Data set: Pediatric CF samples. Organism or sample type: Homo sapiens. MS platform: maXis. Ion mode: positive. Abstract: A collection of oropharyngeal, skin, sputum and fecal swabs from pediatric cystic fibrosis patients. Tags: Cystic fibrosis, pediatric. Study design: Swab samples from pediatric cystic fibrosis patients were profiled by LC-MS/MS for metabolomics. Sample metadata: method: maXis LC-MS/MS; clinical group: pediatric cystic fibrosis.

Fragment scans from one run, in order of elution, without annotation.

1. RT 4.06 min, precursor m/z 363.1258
**high (50-100%)** 105.030 163.075 257.072 267.052
**mid (10-50%)** 106.037 107.045 133.079 133.099 135.051 143.082 149.054 164.076 165.059 173.097 181.047 183.106 189.003 192.086 195.132 200.057 205.031 205.127 215.019 225.056 239.063 243.094 249.139 257.121 258.083 259.084 290.073 307.145 313.071 321.117 330.194 361.149

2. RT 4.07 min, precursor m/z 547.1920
**high (50-100%)** 337.103
**mid (10-50%)** 233.076 338.106

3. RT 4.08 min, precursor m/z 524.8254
**high (50-100%)** 181.048
**mid (10-50%)** 185.076
**low (0-10%)** 137.056 172.053 182.049 199.054 207.097 214.113 229.079 265.083 295.142 309.122 325.090 326.088 333.121 337.103 343.105 351.034 351.220 360.018 370.140 392.946 393.678 407.694 409.165 421.148 426.150 437.082 440.652 493.128 493.585

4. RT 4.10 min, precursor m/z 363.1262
**high (50-100%)** 105.029 163.070
**mid (10-50%)** 98.973 106.039 106.063 123.073 124.082 140.977 141.082 151.032 153.047 158.988 164.072 164.099 165.079 176.037 177.055 191.025 193.123 197.014 204.074 206.045 215.018 219.103 225.085 228.069 233.013 233.077 249.075 267.050 279.144 282.102 285.061 303.151 347.176 353.102

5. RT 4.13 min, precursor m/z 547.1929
**high (50-100%)** 337.102
**mid (10-50%)** 233.076 338.105

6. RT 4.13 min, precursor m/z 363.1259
**high (50-100%)** 105.029 163.072 164.076 195.068
**mid (10-50%)** 99.049 104.056 106.032 123.103 145.058 167.066 179.010 181.056 187.110 188.081 193.086 228.073 228.127 231.062 235.163 236.043 243.098 243.179 261.125 265.102 267.066 267.103 279.096 279.131 282.104 291.192 309.032 333.250 345.166 348.179 353.102 361.265

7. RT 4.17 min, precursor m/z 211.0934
**high (50-100%)** 105.029
**mid (10-50%)** 77.035 83.046 91.051 106.036 149.060 176.083
**low (0-10%)** 78.039 96.048 103.044 105.065 107.081 107.098 108.017 109.064 119.958 132.997 142.018 151.060 170.989 175.022 191.054 199.042

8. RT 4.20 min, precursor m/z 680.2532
**high (50-100%)** 337.102 365.134
**mid (10-50%)** 366.138
**low (0-10%)** 338.105

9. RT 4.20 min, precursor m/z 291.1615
**high (50-100%)** 193.089
**mid (10-50%)** 175.075 194.090 195.091 233.103 255.139 273.153
**low (0-10%)** 95.064 98.973 157.067 176.083 191.055 209.065 213.094 231.105 256.143 275.152

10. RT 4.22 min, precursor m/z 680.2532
**high (50-100%)** 365.134
**mid (10-50%)** 337.103 366.136
**low (0-10%)** 338.105

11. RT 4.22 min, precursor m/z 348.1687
**high (50-100%)** 209.066
**mid (10-50%)** 173.044 191.058 227.082 232.085 332.226
**low (0-10%)** 98.971 101.052 103.053 105.065 109.059 109.098 125.054 149.056 155.033 165.007 165.066 178.032 179.032 179.097 181.036 183.037 193.055 194.074 197.129 201.048 203.062 203.106 215.053 215.105 229.056 231.051 231.139 249.148 257.128 260.049

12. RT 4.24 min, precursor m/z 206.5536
**high (50-100%)** 122.092 191.056
**mid (10-50%)** 104.901 105.027 105.064 115.004 121.060 123.114 128.060 147.974 150.025 150.095 152.017 155.032 160.087 160.998 161.061 175.024 178.995 188.043 192.874 197.004 197.088 198.010 200.986 205.004

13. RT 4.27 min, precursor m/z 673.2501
**high (50-100%)** 181.046
**mid (10-50%)** 163.072 182.050 325.088
**low (0-10%)** 149.059 199.056 337.110 343.100 343.157 365.136

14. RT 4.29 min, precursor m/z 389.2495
**high (50-100%)** 389.249
**mid (10-50%)** 181.045 207.138 215.021 225.093 371.146
**low (0-10%)** 93.066 103.050 114.089 137.060 147.110 151.072 151.110 155.031 161.089 193.092 197.088 209.064 212.942 220.048 224.131 244.985 245.106 246.917 249.083 280.066 282.070 284.945 315.047 329.182 333.165 335.043 338.045 359.265 360.009 373.198

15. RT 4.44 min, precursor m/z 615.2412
**high (50-100%)** 615.242
**low (0-10%)** 107.047 115.035 133.058 159.070 171.122 188.070 201.002 213.131 218.098 232.137 245.025 275.080 283.169 284.168 303.116 303.159 305.132 307.169 317.221 335.154 337.104 357.153 365.141 385.089 401.080 405.191 413.239 442.148 469.214 499.160 525.329 543.048 560.322 598.254 613.295

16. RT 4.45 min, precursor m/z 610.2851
**high (50-100%)** 281.150
**mid (10-50%)** 133.047 181.083 211.071 225.088 235.076 267.154 275.146 282.148 293.168 294.177 295.099 295.185 305.145 308.171 337.111 338.103 347.160 365.132
**low (0-10%)** 81.028 87.039 139.041 142.076 177.113 197.057 208.987 212.083 240.069 241.068 256.015 295.150 305.115 324.168 339.101 341.168 504.073

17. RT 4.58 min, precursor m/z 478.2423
**high (50-100%)** 211.072 281.151
**mid (10-50%)** 197.057 199.073 212.077 225.087 239.103 282.159
**low (0-10%)** 107.037 133.063 145.043 151.112 166.065 167.072 193.062 197.081 213.090 224.097 226.093 229.068 233.118 235.073 237.096 240.128 264.040 265.170 269.031 269.161 285.065 290.062 306.156 337.081 378.667 476.229 476.275 476.334

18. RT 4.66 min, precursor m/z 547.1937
**high (50-100%)** 337.102
**mid (10-50%)** 233.074 338.105

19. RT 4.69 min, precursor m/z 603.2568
**high (50-100%)** 365.135
**mid (10-50%)** 261.107 366.138

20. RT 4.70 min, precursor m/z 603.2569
**high (50-100%)** 365.134
**mid (10-50%)** 261.108 366.138

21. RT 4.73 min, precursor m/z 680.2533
**high (50-100%)** 365.134
**mid (10-50%)** 337.102 338.106 366.137

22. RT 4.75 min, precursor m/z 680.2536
**high (50-100%)** 365.133
**mid (10-50%)** 337.101 366.137
**low (0-10%)** 338.105

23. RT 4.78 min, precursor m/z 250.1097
**high (50-100%)** 105.029 199.043
**mid (10-50%)** 135.049 163.073 181.033 201.038 203.052 221.058 239.074
**low (0-10%)** 99.024 101.017 103.019 106.030 117.039 133.027 135.031 149.008 153.022 161.071 163.021 163.105 164.018 164.077 173.015 183.026 195.025 200.040 204.050 215.015 219.010 222.067 227.049 231.108 240.071 241.069 242.077

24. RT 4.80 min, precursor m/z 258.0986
**high (50-100%)** 105.029
**mid (10-50%)** 106.033 163.072 215.019
**low (0-10%)** 160.987 164.075 197.008

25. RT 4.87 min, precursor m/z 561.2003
**high (50-100%)** 215.020 295.084 313.093 323.079 341.088
**mid (10-50%)** 160.984 178.998 197.009 255.052 261.108 277.071 324.085 342.096
**low (0-10%)** 123.079 161.986 201.042 233.030 278.078 296.088 314.097 321.208 323.173 335.057 337.100 343.092 399.108

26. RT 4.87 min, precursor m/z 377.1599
**high (50-100%)** 258.097 295.081
**mid (10-50%)** 105.029 145.064 160.986 178.998 191.059 197.008 197.080 206.085 209.067 215.020 233.029 277.072 296.087 313.094
**low (0-10%)** 154.070 169.097 173.041 176.055 192.058 198.086 217.023 249.102 255.050 259.099 260.095 289.130 314.097 319.044

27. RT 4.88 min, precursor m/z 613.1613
**high (50-100%)** 393.049
**mid (10-50%)** 261.102 271.010 295.084 313.096 329.081 375.035 375.178 394.044
**low (0-10%)** 117.086 151.076 165.091 173.045 253.007 255.106 265.073 291.184 323.085 330.076 335.036 355.058 355.113 356.120 366.052 373.251 376.185 377.040 379.999 391.074 391.150 442.201 446.145 451.178 581.120 606.198 611.334

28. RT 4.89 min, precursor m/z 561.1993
**high (50-100%)** 215.018 295.083 313.092 323.079 341.090
**mid (10-50%)** 160.988 178.993 197.011 255.045 261.107 277.076 296.094 321.160 325.196 342.094
**low (0-10%)** 130.995 136.073 179.100 179.144 209.066 216.025 237.048 238.092 250.927 262.103 283.041 299.090 323.188 324.084 326.091 326.167 338.101 341.198 361.110 395.124 405.118

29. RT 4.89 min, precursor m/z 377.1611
**high (50-100%)** 258.096
**mid (10-50%)** 151.021 160.986 197.009 197.080 206.087 209.063 215.022 229.075 233.031 277.073 295.086 296.087 313.092
**low (0-10%)** 105.029 112.988 149.053 150.056 152.035 187.068 189.039 195.143 200.059 207.052 220.003 223.107 226.028 238.071 239.071 253.002 255.047 261.115 273.142 299.069 319.045 361.164

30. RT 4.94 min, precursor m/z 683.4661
**high (50-100%)** 353.227
**mid (10-50%)** 354.230 366.138 371.227
**low (0-10%)** 337.103 365.135 373.224 387.202

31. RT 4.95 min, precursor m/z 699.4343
**high (50-100%)** 387.206
**mid (10-50%)** 369.193 388.206
**low (0-10%)** 118.071 163.071 164.073 229.080 287.111 353.211 353.241 355.283 365.142 366.140 367.148 367.215 370.229 371.198 388.242 389.216 699.438

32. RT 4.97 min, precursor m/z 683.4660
**high (50-100%)** 353.228 366.136
**mid (10-50%)** 337.102 338.111 354.229 365.135 367.145 371.228
**low (0-10%)** 213.125 236.126 367.207 369.189 372.223 387.196 387.214 443.187 445.151

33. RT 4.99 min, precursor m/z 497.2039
**high (50-100%)** 261.107
**mid (10-50%)** 117.064 259.093 317.136 437.184
**low (0-10%)** 82.080 95.044 99.076 105.067 109.059 116.064 125.084 133.099 165.087 166.095 178.996 179.063 188.150 213.099 215.105 215.138 216.102 235.047 239.091 260.093 261.057 262.107 266.125 277.053 314.259 344.088 359.019 365.132 369.190 377.154 439.036

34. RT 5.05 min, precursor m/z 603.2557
**high (50-100%)** 365.134
**mid (10-50%)** 261.105 366.140
**low (0-10%)** 259.089

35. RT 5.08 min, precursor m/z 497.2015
**high (50-100%)** 259.091
**mid (10-50%)** 260.093 261.106 337.105 377.158 497.196
**low (0-10%)** 95.048 134.065 135.082 149.094 175.109 177.028 189.072 257.066 308.214 318.273 405.165 438.182

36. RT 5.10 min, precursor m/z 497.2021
**high (50-100%)** 259.094 261.106
**mid (10-50%)** 175.109 183.100 235.130 260.097 262.114 317.133 437.176
**low (0-10%)** 95.078 117.069 129.064 133.095 137.059 142.109 155.105 176.106 181.083 193.121 208.104 220.876 231.103 236.131 239.042 255.088 261.067 337.109 353.226 355.141 362.282 381.104 426.101 437.244 438.173 445.239 477.323

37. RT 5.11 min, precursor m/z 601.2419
**high (50-100%)** 365.134
**mid (10-50%)** 259.090 261.111
**low (0-10%)** 366.141 471.194 559.278

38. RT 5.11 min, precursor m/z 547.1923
**high (50-100%)** 337.104
**mid (10-50%)** 233.076 338.104
**low (0-10%)** 234.084 265.065 339.104 545.345

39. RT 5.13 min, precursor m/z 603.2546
**high (50-100%)** 365.135
**mid (10-50%)** 261.109 337.106 366.135
**low (0-10%)** 149.056 259.092 262.113 293.135 338.103 367.136 395.843

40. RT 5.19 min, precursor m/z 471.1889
**high (50-100%)** 245.065 261.105 263.079 301.091 471.186
**mid (10-50%)** 137.054 145.099 149.063 151.071 171.095 189.114 209.044 227.058 233.075 246.070 262.108 281.086 283.092 293.050 319.106 320.108 351.218 395.108
**low (0-10%)** 121.096 128.074 133.098 145.084 180.094 183.116 213.111 259.091 260.087 284.084 285.105 307.192 441.125
